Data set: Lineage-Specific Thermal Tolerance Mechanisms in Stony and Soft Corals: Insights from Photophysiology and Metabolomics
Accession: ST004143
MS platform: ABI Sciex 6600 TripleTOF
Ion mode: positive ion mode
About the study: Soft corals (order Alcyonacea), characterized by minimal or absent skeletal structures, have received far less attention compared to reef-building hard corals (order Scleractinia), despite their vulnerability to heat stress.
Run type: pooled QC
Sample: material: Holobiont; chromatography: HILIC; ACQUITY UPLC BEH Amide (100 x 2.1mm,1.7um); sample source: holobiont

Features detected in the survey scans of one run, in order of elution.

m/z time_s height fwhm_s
437.131 27 4.1e6 3
607.190 27 3.9e6 5
214.071 27 3.9e6 3
74.139 27 3.6e6 5
873.310 27 3.6e6 7
857.321 27 3.3e6 7
1158.436 27 3.3e6 3
598.224 27 2.9e6 3
606.212 27 2.6e6 5
72.581 27 2.1e6 5
1019.373 27 1.8e6 3
125.108 27 1.6e6 3
187.098 27 1.5e6 4
382.124 28 9.0e6 3
589.214 28 8.5e6 3
623.220 28 5.2e6 4
475.182 28 5.1e6 3
746.290 28 4.2e6 4
704.242 28 4.1e6 6
1073.403 28 4.1e6 3
1015.376 28 3.8e6 3
623.259 28 3.2e6 3
580.302 28 3.2e6 3
536.276 28 2.7e6 4
538.291 28 1.6e6 3
832.340 29 1.4e7 3
751.267 29 1.4e7 3
748.267 29 1.2e7 5
596.258 29 1.2e7 3
737.251 29 9.6e6 2
831.306 29 7.8e6 3
817.289 29 6.1e6 3
418.161 29 5.9e6 2
450.151 29 5.0e6 4
1086.417 29 4.7e6 3
72.362 29 3.4e6 3
608.257 29 2.6e6 3
690.262 29 1.5e7 4
587.197 29 1.5e7 4
603.170 29 1.2e7 3
1033.389 29 1.1e7 4
706.257 29 1.1e7 2
429.373 29 9.8e6 3
577.225 29 9.5e6 5
552.230 29 8.0e6 4
573.181 29 7.6e6 4
844.285 29 6.7e6 3
722.252 29 6.6e6 2
677.279 29 6.4e6 3
560.199 29 5.7e6 4
969.334 29 3.0e6 3
829.387 29 1.7e6 3
1172.453 30 1.0e7 2
457.193 30 8.7e6 3
820.326 31 1.5e7 4
892.343 31 1.2e7 2
931.357 31 8.3e6 3
719.239 31 5.2e6 3
621.244 31 3.9e6 7
644.354 31 1.4e7 3
737.288 31 8.8e6 3
432.140 31 7.7e6 3
430.125 31 5.7e6 2
358.103 31 4.3e6 3
74.807 32 1.4e7 3
578.175 32 1.3e7 3
729.359 32 1.2e7 3
618.328 32 1.2e7 2
674.364 32 1.0e7 2
592.190 32 9.7e6 4
501.297 32 9.1e6 3
74.695 32 8.8e6 5
464.166 32 8.3e6 7
301.216 32 6.4e6 4
597.317 32 5.5e6 3
446.154 32 4.0e6 3
467.142 33 1.2e7 3
544.289 33 1.0e7 5
453.127 33 1.6e7 3
299.124 33 9.5e6 4
558.193 33 6.7e6 5
739.303 33 6.6e6 4
787.303 33 4.8e6 3
639.251 33 4.4e6 3
725.287 34 1.4e7 3
618.229 34 1.4e7 4
649.241 34 1.3e7 3
628.271 34 1.2e7 3
584.245 34 1.1e7 7
461.213 34 1.1e7 3
662.257 34 1.0e7 3
410.232 34 8.3e6 6
582.230 34 7.9e6 4
568.214 34 7.8e6 9
505.291 34 7.5e6 5
428.243 34 6.4e6 4
524.188 35 1.5e7 3
583.414 35 1.4e7 3
279.174 35 1.3e7 3
538.203 35 1.1e7 3
251.179 35 1.0e7 3
282.279 35 8.9e6 3
582.406 35 8.5e6 3
514.291 35 6.9e6 4
514.204 35 6.4e6 5
169.101 35 6.0e6 3
225.164 35 5.8e6 9
441.187 35 5.7e6 3
157.101 35 5.7e6 4
510.172 35 5.5e6 8
183.117 35 5.4e6 4
142.050 35 4.9e6 8
140.071 35 4.9e6 3
185.081 35 4.8e6 3
157.050 35 4.4e6 3
268.129 35 3.6e6 3
199.060 35 1.6e7 4
152.034 35 1.2e7 4
586.225 35 1.1e7 5
273.097 35 9.8e6 4
171.065 35 9.6e6 5
198.040 35 8.8e6 9
170.045 35 7.0e6 7
694.241 35 6.5e6 5
156.066 35 5.9e6 3
466.182 35 5.4e6 11
230.102 35 4.3e6 5
280.264 35 3.6e6 4
200.055 35 3.4e6 3
194.045 36 1.5e7 6
423.176 36 1.5e7 3
769.277 36 1.2e7 5
244.082 36 1.0e7 11
214.071 36 9.5e6 6
753.282 36 8.1e6 3
326.122 36 7.8e6 5
216.087 36 7.6e6 4
610.225 36 3.3e6 7
578.174 37 1.4e7 3
358.150 37 1.3e7 4
425.341 37 1.3e7 2
450.187 37 1.2e7 7
338.252 37 9.6e6 3
119.086 37 6.0e6 7
460.229 37 1.3e7 3
434.156 37 1.2e7 4
387.181 37 1.1e7 4
321.108 37 1.1e7 9
251.066 37 1.0e7 5
626.220 37 7.9e6 13
556.290 37 7.4e6 5
191.045 37 6.7e6 6
105.070 37 5.8e6 7
440.166 37 5.6e6 8
579.302 38 1.5e7 5
602.296 38 1.5e7 2
312.106 38 1.4e7 9
459.210 38 1.3e7 2
402.187 38 1.3e7 3
245.056 38 1.3e7 3
294.098 38 1.3e7 6
479.166 38 1.1e7 6
249.087 38 1.1e7 5
217.061 38 8.6e6 6
496.194 38 6.1e6 9
219.076 38 5.4e6 10
295.129 38 4.3e6 9
219.040 39 1.5e7 4
291.061 39 1.4e7 3
217.123 39 1.4e7 3
263.066 39 1.3e7 4
175.050 39 1.3e7 4
423.326 39 1.2e7 3
396.140 39 1.2e7 6
261.087 39 1.2e7 3
189.030 39 1.2e7 4
203.045 39 1.2e7 3
482.177 39 1.2e7 4
293.077 39 1.2e7 3
487.157 39 1.1e7 3
387.140 39 1.1e7 5
166.014 39 1.1e7 9
525.220 39 1.0e7 6
496.156 39 9.7e6 3
539.235 39 8.9e6 4
524.264 39 8.8e6 3
173.035 39 8.4e6 4
364.150 39 8.1e6 7
443.166 39 7.2e6 5
201.029 39 7.0e6 3
205.122 39 6.3e6 3
450.151 39 4.9e6 11
171.019 39 4.5e6 4
251.103 39 3.7e6 4
171.117 39 3.4e6 5
118.065 39 3.4e6 5
187.014 39 1.6e7 4
285.108 39 1.5e7 3
253.082 39 1.5e7 6
335.258 39 1.4e7 3
414.151 39 1.4e7 3
355.114 39 1.3e7 4
395.315 39 1.3e7 2
468.161 39 1.2e7 7
411.311 39 1.2e7 3
263.103 39 1.2e7 3
281.113 39 1.2e7 4
350.135 39 1.2e7 3
593.276 39 1.1e7 2
359.258 39 1.1e7 3
231.040 39 1.1e7 3
167.045 39 1.0e7 3
528.259 39 1.0e7 3
205.061 39 9.9e6 5
522.374 39 8.0e6 3
159.117 39 7.7e6 5
399.140 39 7.4e6 2
288.119 39 7.2e6 3
122.024 39 6.9e6 7
91.054 39 6.5e6 3
203.179 39 6.4e6 6
357.129 39 6.1e6 4
653.307 39 5.6e6 3
364.114 39 4.8e6 3
207.077 39 4.2e6 3
98.984 40 1.2e7 3
126.055 40 9.4e6 4
195.076 40 7.7e6 3
424.317 40 7.4e6 4
635.296 40 6.7e6 4
656.546 40 6.6e6 3
505.340 40 6.1e6 3
393.127 40 5.2e6 7
181.061 40 5.1e6 5
413.169 40 4.8e6 4
223.108 40 4.4e6 5
225.087 41 9.6e6 3
179.045 41 8.0e6 5
299.201 41 7.8e6 9
675.272 41 4.6e6 3
410.233 41 8.2e6 8
399.177 41 6.7e6 7
674.365 41 6.7e6 7
825.341 41 6.1e6 8
695.277 41 5.9e6 7
505.291 41 5.7e6 8
556.241 41 5.1e6 7
428.244 41 4.6e6 8
321.156 41 4.5e6 9
213.076 41 3.8e6 7
73.919 41 3.6e6 8
597.318 41 3.5e6 8
572.504 42 1.3e7 5
790.314 42 1.3e7 9
734.557 42 9.8e6 5
510.208 42 7.2e6 9
804.330 42 6.5e6 13
635.256 42 6.3e6 9
720.541 42 5.9e6 7
558.488 42 5.3e6 7
936.372 42 5.3e6 9
554.493 42 5.2e6 3
652.255 42 4.6e6 9
576.217 42 4.2e6 9
280.263 42 3.5e6 6
717.238 42 3.5e6 14
562.232 42 3.2e6 5
451.170 42 3.1e6 7
536.208 42 2.9e6 7
650.272 42 2.7e6 3
143.082 42 2.2e6 8
701.264 43 7.3e6 14
578.175 43 4.1e6 13
310.238 43 4.1e6 14
563.205 43 3.7e6 9
767.298 43 3.1e6 7
584.248 43 2.5e6 6
687.249 43 9.1e6 14
737.289 43 9.1e6 7
299.124 43 5.3e6 11
779.299 43 5.0e6 8
694.242 43 2.8e6 11
776.299 43 2.4e6 11
758.289 43 2.0e6 6
193.024 44 1.2e7 5
385.161 44 1.0e7 8
922.356 44 5.7e6 13
402.394 44 5.2e6 5
785.299 44 3.7e6 7
799.316 44 3.6e6 9
145.061 44 3.4e6 3
636.258 44 2.0e6 7
723.273 45 1.5e7 5
374.363 45 1.5e7 7
433.182 45 4.7e6 8
682.262 45 2.3e6 3
703.223 45 4.8e6 15
709.257 45 4.4e6 4
300.290 45 3.9e6 3
429.172 45 3.7e6 5
225.051 45 3.5e6 5
582.230 45 2.5e6 5
257.077 46 1.1e7 4
753.280 46 1.9e6 3
608.257 47 5.8e6 5
405.150 47 4.5e6 3
386.400 47 2.7e6 5
644.495 47 2.5e6 3
568.214 47 2.5e6 8
819.291 47 1.9e6 5
394.161 47 4.7e6 5
688.251 47 3.6e6 13
111.055 47 2.8e6 138
817.487 47 2.7e6 4
708.260 47 1.7e6 7
680.229 48 1.9e6 9
814.546 49 1.3e7 5
359.258 49 1.2e7 5
538.375 49 5.0e6 3
105.070 49 2.2e6 7
819.501 49 2.2e6 5
171.117 49 2.1e6 5
704.226 49 1.9e6 5
611.467 49 1.2e7 3
791.471 49 7.3e6 4
337.274 49 7.3e6 4
257.190 49 5.3e6 5
353.269 49 4.9e6 3
793.485 49 4.4e6 5
494.385 49 4.4e6 5
589.426 49 3.4e6 3
241.195 49 3.3e6 5
591.441 49 2.7e6 3
453.198 49 2.5e6 5
161.133 49 2.5e6 7
185.133 49 2.4e6 8
169.101 49 2.3e6 8
173.133 49 2.2e6 5
612.205 49 2.1e6 18
577.219 49 1.6e6 5
383.158 49 1.6e6 5
313.274 50 6.6e6 3
399.121 50 6.2e6 3
259.206 50 5.1e6 5
319.227 50 4.4e6 5
239.179 50 2.9e6 6
137.060 50 2.7e6 5
328.150 50 2.4e6 14
287.124 50 2.0e6 3
264.218 50 2.0e6 8
309.243 50 1.7e6 3
305.211 51 9.7e6 3
584.209 51 5.0e6 9
732.546 51 5.0e6 3
166.134 51 3.3e6 9
160.097 51 5.2e6 4
357.129 51 5.1e6 7
704.516 51 5.0e6 3
751.267 51 3.8e6 7
375.290 51 3.2e6 5
254.129 51 2.5e6 12
277.216 51 2.3e6 5
488.161 51 2.2e6 15
363.228 51 1.7e6 4
284.088 52 1.5e7 4
333.166 52 5.8e6 3
776.574 52 3.8e6 3
162.113 52 2.7e6 3
409.331 52 2.7e6 4
331.300 52 2.2e6 4
590.429 52 1.9e6 5
325.103 52 1.6e6 11
307.227 53 6.8e6 5
359.295 53 6.6e6 5
469.195 53 4.7e6 7
206.139 53 2.6e6 3
279.232 53 2.6e6 3
372.177 53 2.2e6 6
894.326 53 1.5e6 13
439.321 53 1.5e6 4
405.277 53 7.7e6 7
155.011 53 4.2e6 7
422.303 53 3.0e6 5
397.295 53 2.9e6 4
748.542 53 2.4e6 4
818.504 53 2.3e6 4
349.310 53 1.7e6 5
751.305 53 1.6e6 15
340.114 54 9.5e6 3
322.103 54 6.7e6 4
273.108 54 6.5e6 7
393.300 54 5.8e6 6
295.238 54 5.7e6 3
605.421 54 2.2e6 6
277.180 55 1.1e7 5
487.192 55 6.6e6 8
363.290 55 5.3e6 6
249.185 55 3.0e6 5
165.030 55 2.8e6 6
316.103 55 2.0e6 3
